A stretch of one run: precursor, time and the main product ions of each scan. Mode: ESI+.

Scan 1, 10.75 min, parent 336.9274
mz,intensity
212.2010,24
225.0549,100
230.1971,23
246.1152,61
254.2454,27
276.8789,21
283.2887,21
292.9964,21
309.1202,20
322.9164,24

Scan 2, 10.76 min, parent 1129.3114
mz,intensity
225.0449,19
226.9515,46
239.0959,63
299.0620,63
355.0709,100
356.0705,34
357.0678,21
429.0883,43
430.0923,17
1129.3119,27

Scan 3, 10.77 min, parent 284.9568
mz,intensity
198.1003,48
204.9235,36
216.9222,85
231.2108,36
240.2355,40
241.0976,36
251.0773,39
251.1797,100
256.8762,37
259.2048,36

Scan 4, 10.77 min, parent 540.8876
mz,intensity
200.9519,64
200.9691,24
226.9553,63
288.9212,20
311.0377,19
327.1961,26
335.0290,19
336.9283,100
361.0158,16
404.9161,44

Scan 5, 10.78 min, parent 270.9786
mz,intensity
204.9563,24
210.9407,23
213.0112,22
220.0912,22
225.0551,100
225.0790,22
238.1805,26
252.1287,24
253.2262,24
255.1689,26

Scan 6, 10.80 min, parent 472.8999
mz,intensity
200.9522,100
200.9850,18
201.9845,10
208.8869,11
226.9538,46
268.9146,15
268.9491,11
294.9168,24
336.9268,43
361.0363,11

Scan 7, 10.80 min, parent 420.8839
mz,intensity
200.9536,32
216.8954,29
216.9208,100
216.9351,44
216.9521,22
218.9140,26
226.9512,66
288.9308,24
288.9594,23
324.9621,27

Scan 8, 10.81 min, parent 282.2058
mz,intensity
202.0490,55
203.0541,21
213.0849,19
216.9367,20
220.0662,32
233.0861,23
250.1670,23
274.7612,21
280.0990,100
282.2025,19

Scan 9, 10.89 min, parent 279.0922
mz,intensity
201.0467,23
203.0788,3
216.1911,2
219.0603,11
243.1342,3
244.0899,2
248.0617,2
248.1461,2
277.1516,2
279.0949,100

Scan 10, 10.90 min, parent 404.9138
mz,intensity
200.9517,100
216.9242,32
220.9311,22
226.9478,49
239.1596,15
316.1766,16
327.0750,19
360.3297,20
367.3256,15
403.1670,23

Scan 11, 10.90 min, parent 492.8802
mz,intensity
216.9223,12
218.9153,13
220.9410,20
225.0566,22
226.9515,31
267.0973,13
288.9207,100
355.0143,12
444.9940,13
466.0149,13

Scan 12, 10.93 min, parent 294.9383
mz,intensity
203.0728,53
203.0956,26
222.9665,26
225.0433,39
225.0569,71
226.9131,25
226.9532,100
237.1521,30
238.9039,25
278.1668,28

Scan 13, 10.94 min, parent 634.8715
mz,intensity
225.0552,39
226.9505,100
226.9765,12
288.9181,16
361.0183,13
361.0346,14
362.9300,73
363.9330,16
430.9126,76
457.8994,11

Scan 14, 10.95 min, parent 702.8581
mz,intensity
220.9318,9
225.0626,9
226.9514,100
294.9383,11
362.9253,30
430.9110,41
498.9081,16
566.8750,11
590.9050,9
634.8951,9

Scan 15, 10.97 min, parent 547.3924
mz,intensity
211.0253,11
225.0486,11
225.0657,9
226.9472,32
274.9396,8
305.1383,100
306.1437,13
323.1510,14
323.1932,8
324.1432,7

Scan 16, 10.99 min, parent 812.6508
mz,intensity
197.0813,100
198.0880,6
200.9529,14
216.9260,7
221.1134,6
226.9508,53
237.1146,9
263.1240,9
362.9174,8
795.6262,11

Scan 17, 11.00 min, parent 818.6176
mz,intensity
198.9565,19
226.9503,77
233.1713,11
242.9232,18
262.9468,11
362.9256,20
362.9417,11
430.9088,20
498.9012,14
818.6219,100

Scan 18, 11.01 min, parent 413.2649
mz,intensity
200.9524,18
206.9609,28
220.9318,17
225.0504,22
226.9463,38
226.9563,50
275.8900,20
301.1332,19
345.0703,19
413.2626,100

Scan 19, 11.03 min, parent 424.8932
mz,intensity
203.0699,17
220.9397,18
226.9522,13
239.1467,17
245.1180,100
246.1230,8
247.1252,4
263.1251,5
288.9219,23
331.9253,5

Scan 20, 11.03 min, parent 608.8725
mz,intensity
200.9530,53
204.9585,15
226.9506,100
288.9273,18
293.0397,13
336.9272,78
336.9414,39
404.9112,44
405.9150,15
472.9029,36

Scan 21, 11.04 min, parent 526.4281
mz,intensity
198.9588,21
225.0466,21
226.9523,100
247.0359,12
320.8847,12
327.1998,87
328.2014,19
361.0225,16
362.9322,15
363.1157,14

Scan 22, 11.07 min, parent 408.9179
mz,intensity
195.1234,100
198.9588,41
204.9613,30
220.9355,38
225.0591,40
226.9504,39
272.9436,89
279.1579,34
313.0351,27
339.0327,35

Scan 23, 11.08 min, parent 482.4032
mz,intensity
194.9351,14
220.9345,14
225.0538,12
226.9532,96
227.9497,16
283.1750,100
283.2117,18
284.1746,23
288.9308,13
346.9065,18

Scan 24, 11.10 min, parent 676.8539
mz,intensity
200.9535,33
225.0621,13
226.9509,100
295.2316,11
361.0405,15
362.9227,14
404.9204,27
472.9033,25
540.8941,15
663.4608,13

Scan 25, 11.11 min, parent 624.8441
mz,intensity
200.9553,30
216.9213,44
218.9222,19
225.0554,27
226.9535,100
226.9714,22
352.8978,33
361.0349,25
362.9231,22
424.8936,14

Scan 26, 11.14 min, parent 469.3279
mz,intensity
200.9494,27
220.9380,19
226.9546,77
245.1179,100
245.1329,46
246.1167,37
262.9265,24
283.1787,56
469.3228,74
469.3342,69

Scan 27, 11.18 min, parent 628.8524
mz,intensity
198.9573,35
200.9531,25
216.9271,25
220.9371,34
225.0529,35
226.9519,59
288.9225,100
301.2155,18
424.9017,53
569.4052,23

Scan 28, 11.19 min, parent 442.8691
mz,intensity
226.9518,100
238.9063,24
244.8984,22
288.9215,45
304.8877,35
305.9123,21
306.8876,39
307.9210,22
383.9661,20
441.3058,32

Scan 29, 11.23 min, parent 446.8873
mz,intensity
201.1629,28
226.9501,100
242.9364,74
243.9364,43
288.9230,41
310.9082,41
320.9182,31
321.9296,28
322.8944,32
386.1767,45

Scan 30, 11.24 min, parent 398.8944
mz,intensity
194.9348,31
194.9408,27
218.1967,21
257.8142,20
262.9204,100
264.9599,26
273.1451,20
285.0724,18
296.3073,18
330.0581,22

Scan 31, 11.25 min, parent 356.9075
mz,intensity
220.9353,100
220.9503,39
225.0583,19
235.0111,15
254.9562,16
288.9176,23
303.3060,22
322.1384,15
338.3463,32
355.2964,20

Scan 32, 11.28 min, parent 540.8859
mz,intensity
200.9526,83
226.9518,100
226.9759,28
270.9733,34
327.2058,36
336.9229,77
336.9271,65
362.9188,19
404.9105,16
404.9242,16

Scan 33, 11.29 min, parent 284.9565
mz,intensity
197.0266,25
213.1319,27
219.1746,22
223.1151,26
231.1364,25
241.0192,24
241.1570,23
245.1135,100
251.2399,24
267.1940,26

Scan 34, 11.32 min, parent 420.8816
mz,intensity
198.9538,19
200.9510,14
216.9226,100
218.9215,24
221.9596,15
226.9514,98
232.9143,16
294.9360,19
355.0086,46
419.2525,21

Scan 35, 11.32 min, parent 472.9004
mz,intensity
200.9514,100
225.0504,11
226.9496,26
268.9383,10
270.9757,10
288.9243,9
292.9466,8
336.9272,39
399.7869,9
455.3322,8

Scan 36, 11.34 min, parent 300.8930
mz,intensity
196.1080,16
204.9191,16
213.1587,14
232.9049,17
245.1173,100
265.1735,12
271.2681,13
283.1754,13
283.1985,14
299.1388,13

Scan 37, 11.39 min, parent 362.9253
mz,intensity
204.9782,8
225.0539,69
225.9066,7
225.9203,10
226.9529,100
227.0539,15
228.0491,7
236.8758,8
294.8779,14
336.8817,7

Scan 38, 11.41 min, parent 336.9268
mz,intensity
216.1236,38
224.8815,33
225.0568,100
225.9158,35
244.8869,40
249.0681,38
254.8927,33
266.9013,39
267.1021,43
323.9157,33

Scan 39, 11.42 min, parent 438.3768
mz,intensity
198.9597,17
226.9466,21
232.9094,61
236.9145,17
236.9736,20
239.1521,100
300.8920,24
301.2115,19
301.8987,18
305.1296,23

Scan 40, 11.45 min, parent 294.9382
mz,intensity
197.1019,8
200.0355,8
203.0664,45
225.0540,36
226.0529,22
226.9505,100
227.9520,9
236.1907,13
242.9599,9
249.0657,10

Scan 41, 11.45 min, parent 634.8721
mz,intensity
225.0582,32
225.0611,29
226.9514,100
227.9517,16
294.9440,16
361.0262,23
362.9263,63
363.9283,12
413.2693,14
430.9147,34

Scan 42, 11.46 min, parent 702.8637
mz,intensity
198.9590,9
225.0534,11
226.9532,100
228.9567,10
265.0438,8
362.9260,41
430.9133,73
431.9149,8
498.8979,18
566.8956,19

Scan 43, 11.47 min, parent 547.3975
mz,intensity
211.0252,14
216.9218,19
225.0529,19
226.9504,46
305.1384,100
305.1818,10
306.1432,15
323.1511,35
334.9335,10
489.8151,14

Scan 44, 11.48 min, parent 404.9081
mz,intensity
200.9540,100
217.0066,19
217.9616,21
227.1369,19
250.1734,29
267.1063,45
270.9782,21
294.9676,19
333.9548,20
387.9856,30

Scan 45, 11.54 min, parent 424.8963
mz,intensity
203.0701,20
218.9235,5
220.9356,19
225.0506,5
239.1498,19
245.1189,100
245.1435,14
246.1211,22
247.1150,4
288.9209,26

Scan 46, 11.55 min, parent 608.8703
mz,intensity
200.9517,54
225.0498,23
226.9531,100
242.9241,14
311.0395,12
336.9276,49
362.9217,16
404.9212,49
405.9195,19
472.9052,28

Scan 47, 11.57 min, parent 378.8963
mz,intensity
195.1251,100
195.1382,29
226.8895,46
226.9522,45
258.9042,30
278.9409,30
285.1856,31
333.0527,36
337.9615,47
377.3371,36

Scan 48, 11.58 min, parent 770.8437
mz,intensity
198.9579,8
226.9516,100
227.9586,9
242.9378,6
308.9316,5
362.9267,20
430.9212,16
566.8867,10
566.9095,6
634.8855,8

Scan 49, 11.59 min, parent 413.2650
mz,intensity
216.9272,20
220.9403,22
226.9556,36
227.1445,21
269.0177,18
278.8960,47
301.1389,21
345.0826,26
387.9860,19
413.2700,100

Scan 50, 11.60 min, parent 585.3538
mz,intensity
225.0522,30
226.9515,100
294.9386,20
310.9306,19
312.9953,16
362.9251,29
371.2277,22
378.8988,38
420.8855,16
585.3621,17

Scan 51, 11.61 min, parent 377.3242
mz,intensity
195.1264,44
221.1234,36
226.8924,52
251.9561,29
252.9569,32
254.8780,28
259.1629,32
262.8910,37
295.9306,32
337.9725,100

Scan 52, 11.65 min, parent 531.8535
mz,intensity
225.0545,22
226.0515,21
226.9521,100
226.9970,25
288.9490,19
294.9404,24
327.0482,21
329.2354,19
471.7958,24
489.7982,22

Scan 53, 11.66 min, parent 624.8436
mz,intensity
200.9522,24
225.0523,32
226.9533,100
242.9310,15
352.8929,38
352.9132,15
354.9014,18
362.9233,17
369.9812,15
420.8883,20

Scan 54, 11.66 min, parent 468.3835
mz,intensity
225.0559,12
226.9531,34
245.1180,100
245.1296,31
262.9218,22
283.1764,45
283.1974,14
329.2413,10
330.9121,16
413.2589,11

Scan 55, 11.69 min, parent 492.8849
mz,intensity
200.9530,27
220.9331,23
225.0535,18
226.9512,81
288.9200,100
288.9427,46
290.9168,10
356.9213,18
444.9760,25
446.9854,10

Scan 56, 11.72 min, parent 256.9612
mz,intensity
197.1276,87
200.1048,82
201.1629,74
203.1785,58
209.0396,71
209.1547,61
212.1118,100
225.0698,82
226.0929,89
255.1689,53

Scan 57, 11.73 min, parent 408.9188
mz,intensity
195.1203,72
204.9552,33
226.9516,31
272.9473,100
272.9720,30
274.9456,22
307.1639,20
341.0246,30
372.8413,18
407.3241,20

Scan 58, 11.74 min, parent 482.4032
mz,intensity
200.9490,10
225.0489,16
225.0521,13
226.9510,59
251.9169,10
283.1779,100
283.2127,12
288.9228,11
350.8878,9
387.9795,19

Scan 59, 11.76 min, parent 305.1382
mz,intensity
196.7710,14
203.0956,17
210.1277,14
215.1008,13
226.0492,14
238.9110,13
245.1186,100
246.1229,47
246.8624,13
251.1525,16

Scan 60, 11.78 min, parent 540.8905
mz,intensity
200.9510,73
225.0587,13
226.0537,11
226.9472,41
226.9552,39
232.9076,12
294.9427,16
327.2076,22
336.9251,100
404.9167,24

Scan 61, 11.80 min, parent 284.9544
mz,intensity
207.1031,64
211.0919,60
216.9209,100
228.1415,62
250.1734,49
250.9366,49
252.8584,53
261.1233,51
268.1306,62
269.2046,69

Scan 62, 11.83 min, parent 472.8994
mz,intensity
198.9480,7
200.9526,100
200.9828,12
204.1113,7
225.0486,12
226.9475,39
251.0947,6
278.8719,6
336.9150,11
336.9294,27

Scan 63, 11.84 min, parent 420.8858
mz,intensity
216.9270,100
218.9251,33
225.0578,42
226.9549,61
252.9509,19
276.9808,15
282.8887,18
306.8635,17
322.9630,33
340.2604,20

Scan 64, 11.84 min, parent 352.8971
mz,intensity
211.1475,19
219.8732,20
226.9535,48
236.8828,21
245.1186,100
250.8954,20
254.9953,20
282.9590,27
306.8608,21
338.3511,34

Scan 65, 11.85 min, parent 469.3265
mz,intensity
200.9505,19
226.9541,30
245.1184,100
245.1514,33
246.1271,10
283.1747,71
284.9958,11
288.9204,13
451.3616,13
469.3277,52

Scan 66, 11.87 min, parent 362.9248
mz,intensity
200.9611,6
215.9953,7
218.8640,9
225.0550,30
226.9524,100
265.0414,7
280.1823,8
291.8995,6
333.0378,6
360.4227,7

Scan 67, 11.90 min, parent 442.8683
mz,intensity
198.9544,37
217.0946,32
217.8757,34
220.9374,65
226.9490,100
239.1690,36
256.9595,32
306.8868,46
306.9024,54
441.3129,45

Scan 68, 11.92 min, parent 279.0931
mz,intensity
201.0485,11
203.0007,8
203.0753,3
205.0148,5
215.0424,2
218.0226,2
219.0557,23
219.0795,6
223.0762,3
279.0943,100

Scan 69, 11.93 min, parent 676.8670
mz,intensity
200.9521,86
216.9200,21
226.9520,100
226.9788,24
246.9412,22
336.9294,26
404.9189,47
424.8881,18
495.2662,23
606.4163,28

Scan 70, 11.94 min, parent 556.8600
mz,intensity
216.9223,24
216.9445,15
225.0544,80
226.9514,100
226.9728,14
288.9164,17
352.8969,34
362.9220,16
371.2309,30
420.8873,25

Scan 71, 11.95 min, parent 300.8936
mz,intensity
194.9543,16
200.1026,16
211.1141,17
218.9933,17
225.1663,17
245.1156,100
245.1625,16
265.2234,19
283.1938,32
283.2640,49

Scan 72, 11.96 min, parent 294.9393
mz,intensity
203.0847,9
203.1086,11
203.1217,9
220.1320,9
225.0525,26
225.0660,12
226.9529,100
227.1369,9
236.9028,12
237.0337,9

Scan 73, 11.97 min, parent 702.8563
mz,intensity
200.9510,15
216.9288,10
225.0467,11
226.9507,100
226.9740,14
362.9320,15
430.9127,32
431.9060,10
498.9066,13
566.8995,9

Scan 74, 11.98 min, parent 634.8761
mz,intensity
216.9206,10
225.0530,19
225.0742,11
226.9522,100
229.8999,6
242.9225,11
294.9382,8
362.9259,26
430.9101,31
498.8993,12

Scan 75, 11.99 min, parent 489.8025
mz,intensity
216.9274,73
218.9209,23
225.0566,54
226.9509,100
288.9211,98
306.9408,20
327.0177,28
430.9143,31
444.9915,21
473.2612,21

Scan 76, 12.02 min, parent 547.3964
mz,intensity
200.9553,9
211.0186,12
225.0522,12
226.9540,29
305.1347,100
306.1328,10
306.1441,13
323.0934,11
323.1464,39
327.0092,8

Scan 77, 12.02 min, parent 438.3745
mz,intensity
195.1210,17
232.8942,23
232.9123,30
239.1335,18
239.1497,100
244.9513,15
254.8929,21
300.8851,16
300.9049,19
301.2065,18

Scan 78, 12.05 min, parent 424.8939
mz,intensity
203.0701,20
220.9359,14
226.9525,5
239.1501,20
245.1180,100
245.1615,4
246.1226,17
288.9206,23
288.9397,5
301.2094,4

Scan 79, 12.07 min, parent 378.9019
mz,intensity
195.1146,56
197.8870,45
208.8803,47
226.8878,58
251.0457,68
254.8902,45
294.9176,47
296.9303,71
333.0462,49
337.9743,100

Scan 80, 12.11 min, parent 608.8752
mz,intensity
200.9519,76
216.9236,20
225.0464,22
226.9503,100
311.0436,23
336.9306,73
361.0279,37
404.9137,50
472.8977,38
562.8918,20

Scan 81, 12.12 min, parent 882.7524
mz,intensity
200.9543,20
225.0511,15
226.9510,100
362.9235,26
430.9062,12
585.4882,51
586.4687,12
599.5048,28
882.7495,40
882.7618,42

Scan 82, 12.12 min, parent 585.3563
mz,intensity
198.9568,16
225.0509,20
226.9514,100
242.9196,25
246.9477,26
265.0468,17
294.9394,26
335.0315,17
362.9237,14
446.8927,16

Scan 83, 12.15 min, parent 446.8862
mz,intensity
198.9544,28
200.9522,40
201.1369,16
226.9536,100
240.9574,19
242.9328,19
243.9435,36
256.0255,18
318.9123,31
414.9504,18

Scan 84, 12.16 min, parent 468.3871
mz,intensity
245.1179,100
246.1184,16
247.1130,10
262.9160,11
266.9419,11
283.1770,53
284.1793,18
288.9139,8
330.9153,13
330.9335,8

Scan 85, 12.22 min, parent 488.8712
mz,intensity
216.9227,59
218.9276,18
226.9491,100
226.9719,27
284.9556,20
288.9260,32
350.8872,20
351.0421,26
376.8993,23
428.7813,23

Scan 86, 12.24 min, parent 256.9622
mz,intensity
195.1403,57
196.0052,40
203.9888,40
204.0741,46
209.0086,100
213.0603,83
225.0629,91
226.0630,63
255.1175,83
255.1811,86

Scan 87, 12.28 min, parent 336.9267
mz,intensity
208.8803,20
223.9894,22
225.0497,100
245.1291,69
248.9183,20
254.8878,20
267.0814,20
267.1029,39
287.1556,20
311.0326,29

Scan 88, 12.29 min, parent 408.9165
mz,intensity
195.1221,100
195.1381,13
196.1255,22
225.0583,16
226.9548,37
272.9422,44
312.0433,13
339.0362,24
340.0372,22
341.0412,19

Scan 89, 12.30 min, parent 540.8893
mz,intensity
198.9623,19
200.9539,77
225.0501,19
226.9522,76
288.9182,22
327.2018,68
330.8457,15
336.9261,100
404.9103,20
407.0121,14

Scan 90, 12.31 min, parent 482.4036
mz,intensity
225.0423,11
226.9408,12
226.9540,43
278.8889,11
283.1729,100
288.9196,12
300.8916,15
336.9281,11
346.9034,11
387.9839,22

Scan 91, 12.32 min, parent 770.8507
mz,intensity
226.9513,100
227.9543,10
242.9217,8
294.8794,7
361.0303,8
362.9263,8
430.9104,23
430.9339,9
498.8980,9
498.9183,8

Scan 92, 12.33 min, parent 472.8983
mz,intensity
200.9509,100
225.0574,7
226.9519,14
226.9729,8
254.8891,7
279.2222,6
294.9223,15
328.8522,7
336.9263,21
379.0307,14

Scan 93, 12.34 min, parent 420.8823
mz,intensity
200.9527,19
216.9199,63
220.9293,25
225.0594,28
226.9494,100
245.1166,19
284.9633,21
300.9094,20
322.9710,27
419.2507,41

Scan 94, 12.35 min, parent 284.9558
mz,intensity
198.0486,57
198.1261,71
199.0494,63
209.1348,63
226.0331,67
241.0916,80
245.9781,57
251.1866,100
251.2617,82
283.2603,67

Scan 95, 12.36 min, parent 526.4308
mz,intensity
198.9556,25
225.0611,20
226.9516,100
320.9617,16
327.1990,85
327.2288,17
332.9081,15
334.9345,23
362.9383,18
411.9544,24

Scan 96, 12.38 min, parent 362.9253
mz,intensity
225.0541,37
226.0613,11
226.9534,100
226.9734,19
256.9129,10
279.0917,10
295.9558,14
304.1210,9
307.0797,11
319.9359,9

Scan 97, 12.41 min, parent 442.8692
mz,intensity
218.8982,27
226.9479,100
238.9034,56
304.9603,37
306.8928,66
327.9784,31
351.2688,28
389.3119,28
441.2903,61
441.3017,50

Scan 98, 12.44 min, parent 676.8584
mz,intensity
198.9545,14
200.9508,65
226.9512,100
288.9198,18
362.9219,23
404.9143,17
404.9266,21
430.9048,17
472.9030,33
495.2645,16

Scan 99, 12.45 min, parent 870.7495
mz,intensity
198.9554,20
200.9547,14
226.9509,100
226.9739,13
362.9278,17
430.9151,18
573.4759,22
573.4905,22
599.4979,21
870.7555,45

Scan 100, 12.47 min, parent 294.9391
mz,intensity
203.0694,18
225.0531,100
225.1617,15
225.9180,18
226.0515,24
226.9501,79
226.9785,37
264.2669,17
275.2206,16
281.1054,18
